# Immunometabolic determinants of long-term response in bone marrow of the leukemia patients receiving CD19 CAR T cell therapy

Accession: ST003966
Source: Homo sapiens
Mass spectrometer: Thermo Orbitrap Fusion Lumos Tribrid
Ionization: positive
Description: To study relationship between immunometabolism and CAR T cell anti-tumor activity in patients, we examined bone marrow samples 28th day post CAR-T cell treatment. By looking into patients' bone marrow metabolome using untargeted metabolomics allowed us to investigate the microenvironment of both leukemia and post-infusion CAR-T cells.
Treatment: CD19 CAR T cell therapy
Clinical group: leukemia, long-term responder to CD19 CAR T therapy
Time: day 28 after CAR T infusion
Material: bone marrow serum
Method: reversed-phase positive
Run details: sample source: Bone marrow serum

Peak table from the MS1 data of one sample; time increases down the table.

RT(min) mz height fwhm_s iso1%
6.90 867.785 1.0e6 3 -
6.90 991.180 1.0e6 3 16
6.90 400.169 9.0e5 3 35
6.90 771.365 6.7e5 3 -
6.90 771.253 6.2e5 2 82
6.90 991.895 5.8e5 3 -
6.90 991.609 1.3e6 3 -
6.90 991.466 1.3e6 3 -
6.90 867.659 1.2e6 3 -
6.90 867.408 9.2e5 3 90
6.90 453.344 7.2e5 3 -
6.90 178.288 7.0e5 4 -
6.90 429.169 6.8e5 2 45
6.91 505.120 1.0e6 3 -
6.92 652.412 1.0e6 2 -
6.93 172.133 5.7e5 6 -
6.95 123.080 9.4e5 33 -
6.95 154.990 7.9e5 63 -
6.95 109.065 6.2e5 5 -
6.97 139.075 1.1e6 4 -
6.97 126.136 8.6e5 3 -
6.98 237.148 1.2e6 4 15
7.01 616.808 6.3e5 2 -
7.02 301.119 2.1e6 2 17
7.02 319.129 2.1e6 2 -
7.02 302.103 1.1e6 2 -
7.02 126.136 8.7e5 3 -
7.02 283.108 7.9e5 2 -
7.03 957.504 9.0e5 2 50
7.03 479.256 7.9e5 2 54
7.03 855.826 7.5e5 2 -
7.03 856.026 7.1e5 2 -
7.04 239.092 3.1e6 3 -
7.04 1325.526 1.7e6 2 68
7.04 682.241 8.9e5 2 73
7.04 844.900 6.0e5 2 -
7.05 386.275 8.4e5 5 15
7.05 167.013 7.3e5 55 -
7.05 111.080 7.0e5 8 -
7.05 153.091 6.7e5 11 -
